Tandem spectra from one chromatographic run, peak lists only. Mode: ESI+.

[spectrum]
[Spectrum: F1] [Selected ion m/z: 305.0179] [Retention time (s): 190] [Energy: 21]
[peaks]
145.1167 : 199
202.0655 : 267
203.0853 : 1000
205.1339 : 182
260.9911 : 406
291.0018 : 635
305.0168 : 539

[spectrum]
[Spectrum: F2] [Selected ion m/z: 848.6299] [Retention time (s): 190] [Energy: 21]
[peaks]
91.8727 : 178
117.0910 : 212
203.0854 : 757
225.9478 : 162
373.3258 : 186
374.2547 : 163
592.4138 : 143
694.4980 : 167
703.6216 : 138
848.6309 : 1000

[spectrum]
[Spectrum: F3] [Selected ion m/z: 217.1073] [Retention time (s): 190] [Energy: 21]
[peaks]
66.9797 : 55
80.0238 : 56
85.0647 : 65
128.0331 : 62
128.9303 : 58
155.0702 : 168
173.0809 : 196
203.0038 : 140
217.1061 : 1000

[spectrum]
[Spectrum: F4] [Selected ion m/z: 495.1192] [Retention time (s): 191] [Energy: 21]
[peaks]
64.8983 : 162
81.1026 : 159
112.0106 : 159
114.9148 : 142
335.7060 : 155
346.9733 : 1000
357.3694 : 160
378.9990 : 388

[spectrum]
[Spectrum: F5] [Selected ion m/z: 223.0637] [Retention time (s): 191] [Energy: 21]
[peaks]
74.0630 : 18
92.9139 : 19
149.0231 : 38
203.0859 : 111
207.0330 : 80
209.0111 : 36
210.1209 : 23
223.0636 : 1000

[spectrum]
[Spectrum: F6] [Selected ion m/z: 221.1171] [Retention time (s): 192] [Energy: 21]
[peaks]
55.0259 : 50
221.1172 : 1000

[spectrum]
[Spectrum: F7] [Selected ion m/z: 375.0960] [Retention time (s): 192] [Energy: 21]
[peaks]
203.0852 : 968
276.9858 : 391
291.0021 : 1000
291.0195 : 168
375.0973 : 434

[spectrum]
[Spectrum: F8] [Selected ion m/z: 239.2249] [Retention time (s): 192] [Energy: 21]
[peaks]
58.0309 : 85
102.1276 : 1000
225.0421 : 141

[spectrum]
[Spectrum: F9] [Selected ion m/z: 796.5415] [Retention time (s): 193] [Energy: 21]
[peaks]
144.9231 : 135
202.0780 : 1000
277.2156 : 170
277.8760 : 146
298.0881 : 142
452.4659 : 174
796.5400 : 912

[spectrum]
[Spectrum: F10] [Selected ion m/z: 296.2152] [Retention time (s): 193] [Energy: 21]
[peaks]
59.0154 : 56
61.9740 : 65
111.0620 : 64
125.1074 : 265
139.1633 : 59
140.8413 : 55
202.0775 : 452
203.0849 : 73
207.1863 : 401
281.0509 : 114
296.2158 : 1000

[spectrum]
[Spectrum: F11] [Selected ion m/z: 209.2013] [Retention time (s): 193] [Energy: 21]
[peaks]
159.8223 : 22
202.0781 : 157
209.2012 : 1000

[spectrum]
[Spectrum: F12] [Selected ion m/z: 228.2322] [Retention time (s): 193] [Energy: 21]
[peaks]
53.9834 : 46
62.8915 : 48
70.9106 : 49
98.9662 : 48
110.8722 : 49
184.7847 : 44
202.0779 : 299
203.0851 : 66
223.0331 : 43
228.2323 : 1000

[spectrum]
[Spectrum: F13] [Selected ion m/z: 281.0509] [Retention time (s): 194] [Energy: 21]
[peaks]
58.0756 : 209
69.0743 : 257
130.0739 : 229
163.0479 : 217
168.7968 : 243
281.0514 : 1000

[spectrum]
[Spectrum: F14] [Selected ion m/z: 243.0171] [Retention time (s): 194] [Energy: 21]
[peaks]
177.9984 : 149
184.0629 : 155
202.0777 : 1000
208.2514 : 145

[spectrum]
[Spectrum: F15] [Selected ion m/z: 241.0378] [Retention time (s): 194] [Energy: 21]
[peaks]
87.9018 : 375
102.1275 : 1000
119.9316 : 418
162.0858 : 306
203.0852 : 595
216.0653 : 313
217.2509 : 389
241.0386 : 483

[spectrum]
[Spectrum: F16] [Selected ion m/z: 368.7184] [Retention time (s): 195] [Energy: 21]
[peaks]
80.9479 : 350
82.9449 : 173
120.0742 : 146
177.9983 : 119
202.0779 : 1000
203.0846 : 254
310.7599 : 203
362.1500 : 133

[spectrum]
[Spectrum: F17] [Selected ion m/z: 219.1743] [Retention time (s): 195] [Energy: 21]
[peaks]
59.0165 : 52
143.8633 : 46
203.0850 : 251
204.1731 : 45
219.1742 : 1000

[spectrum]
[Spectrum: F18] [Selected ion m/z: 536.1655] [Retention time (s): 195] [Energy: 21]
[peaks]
60.0099 : 291
80.9479 : 319
195.1134 : 282
232.2701 : 293
280.8701 : 280
281.0510 : 358
299.0613 : 757
310.0735 : 263
360.8627 : 284
536.1646 : 1000

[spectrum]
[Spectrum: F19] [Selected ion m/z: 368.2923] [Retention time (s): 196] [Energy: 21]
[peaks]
80.9481 : 1000
85.9191 : 736
111.8584 : 729
299.3685 : 891
342.3391 : 708

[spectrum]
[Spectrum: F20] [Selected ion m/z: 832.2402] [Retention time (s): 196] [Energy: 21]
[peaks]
110.0455 : 60
149.0447 : 91
221.0845 : 134
239.0950 : 97
252.3125 : 59
281.0512 : 78
285.0107 : 87
299.0620 : 226
337.7678 : 60
355.0698 : 557
379.6664 : 58
455.2761 : 58
475.2906 : 65
503.1070 : 69
832.2402 : 1000

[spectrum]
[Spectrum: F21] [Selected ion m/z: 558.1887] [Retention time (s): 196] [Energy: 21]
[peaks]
203.0683 : 971
213.0934 : 892
260.7780 : 1000
283.1471 : 930
309.1418 : 856

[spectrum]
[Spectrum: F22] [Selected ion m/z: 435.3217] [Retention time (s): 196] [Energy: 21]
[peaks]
164.1120 : 963
191.0489 : 905
225.8710 : 872
303.2220 : 1000
339.0996 : 782

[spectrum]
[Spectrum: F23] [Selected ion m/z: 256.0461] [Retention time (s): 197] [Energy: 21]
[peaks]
194.0093 : 685
256.0455 : 1000

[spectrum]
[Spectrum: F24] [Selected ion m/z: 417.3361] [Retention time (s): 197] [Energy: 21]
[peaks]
75.9807 : 358
176.0800 : 308
187.9523 : 337
203.9161 : 354
220.0201 : 300
417.3362 : 1000

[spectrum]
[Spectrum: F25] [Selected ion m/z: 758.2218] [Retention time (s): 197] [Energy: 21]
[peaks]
94.8985 : 24
103.0714 : 25
149.0445 : 55
151.9478 : 29
167.0554 : 61
184.0725 : 29
197.8603 : 22
202.1023 : 26
205.2049 : 24
221.0844 : 80
225.0425 : 48
239.0948 : 107
281.0509 : 107
299.0620 : 356
341.0183 : 48
355.0705 : 123
359.0285 : 182
415.0359 : 109
429.0873 : 125
503.1060 : 139
758.2208 : 1000

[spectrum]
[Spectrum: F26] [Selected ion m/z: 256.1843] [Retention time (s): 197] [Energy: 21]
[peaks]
88.0757 : 53
194.0091 : 139
256.1843 : 1000

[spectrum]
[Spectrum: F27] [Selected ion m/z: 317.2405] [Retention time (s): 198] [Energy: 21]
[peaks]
51.9217 : 154
56.9028 : 177
185.0389 : 153
203.0855 : 1000

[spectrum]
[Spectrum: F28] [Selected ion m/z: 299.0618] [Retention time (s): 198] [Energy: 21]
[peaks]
105.0317 : 334
165.0443 : 307
202.0657 : 566
206.2200 : 306
281.0514 : 470
299.0622 : 1000

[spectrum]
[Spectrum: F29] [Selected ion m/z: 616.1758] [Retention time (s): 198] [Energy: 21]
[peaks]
65.0704 : 66
83.9184 : 67
106.8764 : 57
128.8437 : 64
178.0126 : 63
279.8555 : 59
611.7030 : 79
616.1758 : 1000

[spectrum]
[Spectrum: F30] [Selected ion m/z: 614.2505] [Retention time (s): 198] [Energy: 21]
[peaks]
113.0563 : 185
203.0854 : 1000
221.9364 : 195
585.7953 : 183

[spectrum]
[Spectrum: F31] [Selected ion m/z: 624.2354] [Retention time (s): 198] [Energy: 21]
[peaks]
83.9182 : 362
144.0794 : 312
198.8481 : 298
221.0840 : 615
225.0439 : 359
244.9512 : 345
285.9253 : 329
295.1028 : 444
361.0447 : 330
369.1201 : 398
586.3828 : 355
624.2364 : 1000

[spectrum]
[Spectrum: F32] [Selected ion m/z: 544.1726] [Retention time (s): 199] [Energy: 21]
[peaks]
145.8312 : 914
155.0434 : 982
245.0172 : 1000

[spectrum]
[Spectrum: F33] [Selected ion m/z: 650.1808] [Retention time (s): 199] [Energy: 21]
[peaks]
107.9725 : 911
192.0945 : 735
193.1652 : 688
330.8686 : 1000

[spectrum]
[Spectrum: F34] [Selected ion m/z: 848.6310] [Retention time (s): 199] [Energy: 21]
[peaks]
113.0461 : 152
384.1558 : 158
472.6799 : 144
523.5401 : 184
848.6304 : 1000

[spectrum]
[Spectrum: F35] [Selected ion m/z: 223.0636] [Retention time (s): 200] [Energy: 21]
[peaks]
83.9359 : 18
134.0902 : 16
149.0232 : 58
163.1481 : 22
164.9204 : 31
177.9384 : 17
191.9217 : 18
200.8375 : 17
203.0852 : 123
207.0330 : 68
209.0104 : 26
223.0637 : 1000

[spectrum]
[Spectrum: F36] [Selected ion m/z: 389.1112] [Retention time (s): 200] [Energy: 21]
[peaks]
61.9415 : 138
63.9512 : 169
168.0274 : 139
203.0855 : 959
206.8742 : 146
219.8932 : 157
281.9190 : 150
291.0011 : 782
305.0177 : 956
306.9600 : 125
324.8474 : 128
338.8073 : 144
359.9010 : 137
389.1112 : 1000

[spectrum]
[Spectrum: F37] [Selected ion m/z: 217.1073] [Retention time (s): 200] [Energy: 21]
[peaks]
53.0515 : 71
69.9836 : 77
103.8595 : 97
129.0546 : 70
155.0706 : 257
173.0809 : 272
217.1064 : 1000

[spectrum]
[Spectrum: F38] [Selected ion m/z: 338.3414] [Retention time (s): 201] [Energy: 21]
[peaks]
69.9318 : 111
115.0652 : 102
203.0851 : 465
209.1742 : 107
329.8779 : 108
338.3415 : 1000

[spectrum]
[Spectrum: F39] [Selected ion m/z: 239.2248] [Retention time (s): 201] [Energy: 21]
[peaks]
59.9348 : 91
94.9469 : 86
102.1277 : 1000
133.0651 : 88
155.8458 : 87
172.9204 : 83
202.0655 : 122
203.0858 : 525
236.7618 : 87

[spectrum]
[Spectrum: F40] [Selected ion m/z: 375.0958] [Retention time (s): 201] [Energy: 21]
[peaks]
56.0562 : 255
64.0053 : 276
101.0505 : 252
204.8253 : 304
272.9926 : 254
284.8913 : 272
291.0019 : 1000
375.0956 : 516

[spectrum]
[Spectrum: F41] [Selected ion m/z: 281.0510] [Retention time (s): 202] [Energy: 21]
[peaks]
83.9754 : 170
97.0805 : 163
101.8819 : 232
281.0507 : 1000

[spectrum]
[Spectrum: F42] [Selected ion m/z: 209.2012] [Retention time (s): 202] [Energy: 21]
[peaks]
128.8847 : 25
149.0235 : 34
209.2011 : 1000

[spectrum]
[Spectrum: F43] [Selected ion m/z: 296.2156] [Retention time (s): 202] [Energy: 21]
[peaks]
77.9481 : 65
125.1073 : 272
207.1858 : 433
229.1406 : 66
241.9862 : 61
255.2540 : 65
262.1758 : 60
281.0508 : 157
284.9358 : 62
287.8186 : 67
296.2149 : 1000

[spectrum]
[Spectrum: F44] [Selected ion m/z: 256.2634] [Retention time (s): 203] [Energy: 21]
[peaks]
194.0093 : 16
256.2633 : 1000

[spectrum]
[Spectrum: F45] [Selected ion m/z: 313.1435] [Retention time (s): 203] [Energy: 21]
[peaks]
80.9479 : 198
91.0542 : 174
97.1107 : 149
132.8984 : 140
182.0247 : 130
203.0854 : 668
281.0515 : 168
299.0614 : 1000

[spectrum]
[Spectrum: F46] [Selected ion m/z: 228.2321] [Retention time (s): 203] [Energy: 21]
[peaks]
101.1331 : 62
203.0853 : 324
228.2321 : 1000

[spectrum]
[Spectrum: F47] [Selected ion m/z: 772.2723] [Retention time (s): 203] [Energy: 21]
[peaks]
221.0841 : 728
300.8195 : 672
330.2738 : 600
369.1213 : 668
772.2744 : 1000

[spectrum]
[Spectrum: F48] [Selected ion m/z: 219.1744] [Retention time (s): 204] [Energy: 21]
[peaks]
75.9338 : 38
97.9414 : 41
99.9610 : 40
103.9852 : 41
170.1007 : 44
219.1742 : 1000

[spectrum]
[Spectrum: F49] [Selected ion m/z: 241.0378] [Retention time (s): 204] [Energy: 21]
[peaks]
102.1277 : 1000
123.9677 : 305
125.8544 : 327
164.1295 : 308

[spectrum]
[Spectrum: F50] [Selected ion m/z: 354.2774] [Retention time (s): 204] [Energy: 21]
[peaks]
160.1924 : 873
226.9512 : 1000
291.9395 : 928

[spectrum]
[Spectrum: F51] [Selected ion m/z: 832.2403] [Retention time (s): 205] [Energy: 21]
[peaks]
149.0451 : 81
176.9527 : 51
203.0193 : 60
221.0847 : 100
239.0955 : 78
250.2339 : 64
259.0766 : 57
281.0513 : 110
299.0618 : 177
327.7942 : 67
337.9972 : 56
355.0699 : 494
415.0339 : 87
429.0867 : 104
496.5060 : 54
832.2399 : 1000

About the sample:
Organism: Homo sapiens; human cytomegalovirus
Mass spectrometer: Thermo Orbitrap Exploris 240
Preparation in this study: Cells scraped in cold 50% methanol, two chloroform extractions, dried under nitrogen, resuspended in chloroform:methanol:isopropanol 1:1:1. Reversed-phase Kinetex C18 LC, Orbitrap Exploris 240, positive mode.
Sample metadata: treatment: HCMV infection with vehicle (water); material: cultured primary fibroblast cells; strain: primary human foreskin fibroblasts (HFF); time: 72 hours post infection; method: positive mode, reversed phase C18
Project: Measuring PC lipids in HCMV infected fibroblasts treated with phosphonoacetic acid (PAA).
